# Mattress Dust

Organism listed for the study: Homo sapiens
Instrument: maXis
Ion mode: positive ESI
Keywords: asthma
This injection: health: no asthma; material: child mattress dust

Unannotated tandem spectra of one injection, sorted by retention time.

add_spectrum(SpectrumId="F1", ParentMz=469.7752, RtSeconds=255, mz=[470.2495,469.7510,469.2456], intensity=[34,100,61])

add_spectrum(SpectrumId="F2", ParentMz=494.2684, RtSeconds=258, mz=[494.2674,491.7619,491.2592], intensity=[100,6,4])

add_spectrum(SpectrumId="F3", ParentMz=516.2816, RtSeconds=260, mz=[516.2823,513.7782], intensity=[100,11])

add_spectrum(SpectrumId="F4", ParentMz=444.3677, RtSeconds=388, mz=[444.3694,326.2787,325.2734,308.2651,307.2629,263.2356,245.2264,209.1546,167.1051,161.1319,135.1156,133.1003,109.1011,99.0433,95.0850], intensity=[51,8,29,34,100,12,19,5,6,8,6,9,6,23,7])

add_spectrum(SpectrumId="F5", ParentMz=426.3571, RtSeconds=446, mz=[426.3576,309.2711,308.2670,307.2622,123.1163,107.0848,105.0721,95.0873], intensity=[20,7,22,100,5,7,6,6])

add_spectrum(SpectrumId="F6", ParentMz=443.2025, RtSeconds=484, mz=[443.2046,363.2490,340.3548,283.2588,142.9376], intensity=[100,16,5,8,25])

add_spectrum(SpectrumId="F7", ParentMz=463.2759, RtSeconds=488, mz=[463.2756,437.1876,419.1782,401.1628,386.2946,385.2919,383.1579,365.1475], intensity=[14,11,16,6,20,100,5,5])

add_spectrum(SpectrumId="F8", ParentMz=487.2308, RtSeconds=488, mz=[487.2296,485.2899,442.1938,438.1930,437.1867,420.1807,419.1770,407.2760,402.1700,401.1668,384.1596,383.1544,367.2816,365.1453,310.3104,142.9387], intensity=[100,18,8,5,26,13,58,8,11,30,7,21,8,23,6,11])

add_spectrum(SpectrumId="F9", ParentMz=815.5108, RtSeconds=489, mz=[815.5098,488.2232,487.2314], intensity=[100,4,8])

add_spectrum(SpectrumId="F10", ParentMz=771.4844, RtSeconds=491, mz=[771.4843,629.3938], intensity=[100,3])

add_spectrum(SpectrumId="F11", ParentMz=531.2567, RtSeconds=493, mz=[531.2557,419.1767,411.3070,284.2638,283.2608,201.1123,142.9372], intensity=[100,4,7,4,11,14,5])

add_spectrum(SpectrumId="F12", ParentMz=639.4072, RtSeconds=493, mz=[639.4080,553.3008], intensity=[100,4])

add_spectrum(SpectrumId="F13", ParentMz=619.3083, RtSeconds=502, mz=[619.3085,499.3654], intensity=[100,8])

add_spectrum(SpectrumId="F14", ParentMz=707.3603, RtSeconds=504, mz=[707.3620,587.4144], intensity=[100,5])

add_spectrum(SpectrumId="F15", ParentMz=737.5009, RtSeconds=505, mz=[737.5022,371.1656], intensity=[100,2])

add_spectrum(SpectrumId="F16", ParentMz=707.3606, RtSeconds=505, mz=[707.4942,707.3625], intensity=[29,100])

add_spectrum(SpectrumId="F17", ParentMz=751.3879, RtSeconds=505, mz=[751.5121,751.3861], intensity=[31,100])

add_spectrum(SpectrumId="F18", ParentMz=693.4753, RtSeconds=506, mz=[693.4752,371.1671], intensity=[100,2])

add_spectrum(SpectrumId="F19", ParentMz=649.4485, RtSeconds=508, mz=[649.4481], intensity=[100])

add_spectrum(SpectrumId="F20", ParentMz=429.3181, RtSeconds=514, mz=[429.3184,324.3258,312.2969,311.2938], intensity=[100,1,4,16])

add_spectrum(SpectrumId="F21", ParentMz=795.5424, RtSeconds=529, mz=[795.5441], intensity=[100])

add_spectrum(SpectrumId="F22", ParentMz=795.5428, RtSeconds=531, mz=[795.5429], intensity=[100])

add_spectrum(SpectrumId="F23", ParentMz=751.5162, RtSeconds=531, mz=[751.5156,386.1819], intensity=[100,2])

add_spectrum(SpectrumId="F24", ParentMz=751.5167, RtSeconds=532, mz=[751.5173], intensity=[100])

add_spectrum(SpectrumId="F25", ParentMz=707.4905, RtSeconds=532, mz=[707.4907], intensity=[100])

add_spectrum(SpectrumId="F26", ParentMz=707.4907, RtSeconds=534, mz=[707.4910], intensity=[100])

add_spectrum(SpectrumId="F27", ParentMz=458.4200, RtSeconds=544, mz=[458.4194,433.1908,415.1877,340.3286,339.3245], intensity=[14,4,4,17,100])

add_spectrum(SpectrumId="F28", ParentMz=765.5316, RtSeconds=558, mz=[765.5318], intensity=[100])

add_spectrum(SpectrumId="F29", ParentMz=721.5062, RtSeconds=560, mz=[721.5059,283.2655], intensity=[100,3])

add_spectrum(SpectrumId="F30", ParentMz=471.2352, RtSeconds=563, mz=[471.2348,391.2771,353.3398,142.9383], intensity=[100,5,5,18])

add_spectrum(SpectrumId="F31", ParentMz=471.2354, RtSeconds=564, mz=[471.2351,392.2831,391.2802,142.9373], intensity=[100,4,5,18])

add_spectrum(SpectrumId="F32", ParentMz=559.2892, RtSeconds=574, mz=[559.2882,479.3327,440.3421,439.3394,319.1953,265.1038,142.9384], intensity=[100,2,3,8,1,2,3])

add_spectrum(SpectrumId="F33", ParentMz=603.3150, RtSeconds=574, mz=[603.3151,524.3654,523.3553,484.3715,483.3649,337.2025,325.2118,319.1951,239.0886,142.9393], intensity=[100,1,3,2,7,2,2,1,1,1])

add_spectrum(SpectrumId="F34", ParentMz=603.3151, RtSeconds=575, mz=[603.3159,523.3556,484.3689,483.3655], intensity=[100,3,3,8])

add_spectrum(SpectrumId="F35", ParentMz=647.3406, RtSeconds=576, mz=[647.3414,527.3901,310.2841,309.2773], intensity=[100,4,4,12])

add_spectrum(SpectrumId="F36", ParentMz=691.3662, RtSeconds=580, mz=[691.3658,571.4174], intensity=[100,5])

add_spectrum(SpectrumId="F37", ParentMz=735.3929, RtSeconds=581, mz=[735.3931,615.4427], intensity=[100,5])

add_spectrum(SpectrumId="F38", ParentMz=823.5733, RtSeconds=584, mz=[823.5733,823.4519], intensity=[100,5])

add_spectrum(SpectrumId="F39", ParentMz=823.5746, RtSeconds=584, mz=[823.5743], intensity=[100])

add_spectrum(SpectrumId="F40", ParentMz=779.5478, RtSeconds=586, mz=[779.5479,779.4180], intensity=[100,3])

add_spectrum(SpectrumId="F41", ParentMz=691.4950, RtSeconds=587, mz=[691.4960,166.0873], intensity=[100,5])

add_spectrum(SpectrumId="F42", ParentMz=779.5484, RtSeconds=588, mz=[779.5480], intensity=[100])

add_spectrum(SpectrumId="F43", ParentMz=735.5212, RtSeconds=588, mz=[735.5213,184.0705], intensity=[100,3])

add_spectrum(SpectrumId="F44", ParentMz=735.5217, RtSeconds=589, mz=[735.5217,184.0720,133.0859], intensity=[100,1,1])

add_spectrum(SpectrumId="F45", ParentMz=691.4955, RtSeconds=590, mz=[691.4960], intensity=[100])

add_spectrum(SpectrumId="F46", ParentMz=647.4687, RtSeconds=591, mz=[647.4680,177.1125], intensity=[100,4])

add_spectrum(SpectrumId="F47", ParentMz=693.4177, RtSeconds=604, mz=[693.4186,691.5026,676.4070,675.4085], intensity=[100,7,5,13])

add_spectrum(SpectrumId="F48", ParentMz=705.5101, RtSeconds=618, mz=[705.5112,309.2760], intensity=[100,5])

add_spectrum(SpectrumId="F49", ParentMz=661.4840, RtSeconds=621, mz=[661.4840], intensity=[100])

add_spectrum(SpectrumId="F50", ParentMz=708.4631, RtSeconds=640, mz=[708.4612,311.2946,309.2778,307.2621,166.0922,144.0771], intensity=[100,9,13,5,8,7])

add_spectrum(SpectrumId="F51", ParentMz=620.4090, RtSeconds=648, mz=[620.4087,166.0885,144.0752,133.0883], intensity=[100,6,6,9])

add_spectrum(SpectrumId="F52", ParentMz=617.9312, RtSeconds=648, mz=[615.4494,377.2174,221.1425,177.1102,166.0911,144.0767,133.0861], intensity=[100,52,54,53,46,46,46])

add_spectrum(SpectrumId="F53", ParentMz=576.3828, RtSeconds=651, mz=[576.3821,333.1901,283.2635,255.2308,253.2152], intensity=[100,5,10,12,9])

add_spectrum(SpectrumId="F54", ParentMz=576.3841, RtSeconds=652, mz=[576.3832,377.2144,309.2748,283.2614,255.2366,253.2152,227.1999,177.1122], intensity=[100,6,6,9,7,8,6,6])

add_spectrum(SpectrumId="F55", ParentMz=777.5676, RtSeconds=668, mz=[777.5682,184.0719], intensity=[100,3])

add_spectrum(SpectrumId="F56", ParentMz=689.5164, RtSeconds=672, mz=[689.5165,309.2772], intensity=[100,2])

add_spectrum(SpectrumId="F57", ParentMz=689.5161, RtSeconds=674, mz=[689.5160,687.5007], intensity=[100,2])

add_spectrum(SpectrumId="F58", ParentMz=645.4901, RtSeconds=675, mz=[645.4909,133.0833], intensity=[100,1])

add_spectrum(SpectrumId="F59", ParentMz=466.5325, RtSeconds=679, mz=[466.5338,270.3177], intensity=[100,5])

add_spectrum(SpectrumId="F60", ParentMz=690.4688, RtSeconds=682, mz=[690.4705,157.1194], intensity=[100,5])

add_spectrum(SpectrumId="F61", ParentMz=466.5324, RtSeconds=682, mz=[466.5324,464.2018], intensity=[100,6])

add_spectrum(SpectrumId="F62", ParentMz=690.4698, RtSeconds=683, mz=[690.4694], intensity=[100])

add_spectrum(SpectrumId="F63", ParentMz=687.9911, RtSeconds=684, mz=[157.1220], intensity=[100])

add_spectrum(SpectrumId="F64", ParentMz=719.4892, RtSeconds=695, mz=[719.4900,215.1674,157.1206], intensity=[100,5,5])

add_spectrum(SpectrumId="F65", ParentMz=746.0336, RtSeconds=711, mz=[487.3213,215.1626,206.1367,157.1220], intensity=[35,50,39,100])

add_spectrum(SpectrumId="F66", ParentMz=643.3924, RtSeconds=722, mz=[643.3909,641.5862,640.5846,312.2952,311.2936,285.2640,284.2671,283.2623,255.2303], intensity=[8,11,19,7,7,6,31,100,6])

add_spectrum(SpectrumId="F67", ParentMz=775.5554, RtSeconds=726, mz=[215.1616,206.1375,157.1213], intensity=[48,57,100])

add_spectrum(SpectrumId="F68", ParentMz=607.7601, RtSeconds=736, mz=[312.2994,311.2938,284.2667,283.2629,256.2383,255.2324], intensity=[2,20,11,100,2,20])

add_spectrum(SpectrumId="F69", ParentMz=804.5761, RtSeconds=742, mz=[206.1392,177.1182,157.1217], intensity=[32,32,100])

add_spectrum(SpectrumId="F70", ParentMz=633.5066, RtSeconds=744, mz=[633.5029,311.2939,310.2818,309.2786,284.2654,283.2622,282.2477,281.2461], intensity=[8,15,7,77,9,100,3,15])

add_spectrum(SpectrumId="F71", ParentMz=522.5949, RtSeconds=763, mz=[522.5967,520.5801], intensity=[100,14])

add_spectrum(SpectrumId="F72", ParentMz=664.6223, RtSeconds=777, mz=[664.6231,662.6080,662.4498,312.2961,311.2940,310.2831,309.2787,283.2619], intensity=[24,6,5,15,100,13,63,23])

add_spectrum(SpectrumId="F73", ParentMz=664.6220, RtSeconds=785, mz=[664.6185,662.6107,313.3063,312.2958,311.2936,310.2827,309.2780,283.2610], intensity=[39,4,4,21,100,27,71,13])

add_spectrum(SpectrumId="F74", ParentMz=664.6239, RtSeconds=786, mz=[664.6230,313.3000,312.2972,311.2950,310.2816,309.2791,283.2639], intensity=[39,6,25,94,24,100,11])

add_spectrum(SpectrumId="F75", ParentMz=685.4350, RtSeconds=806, mz=[685.4331], intensity=[100])

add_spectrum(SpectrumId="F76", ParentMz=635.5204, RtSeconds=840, mz=[635.5192,614.5838,311.2944,284.2665,283.2641], intensity=[100,5,26,7,26])
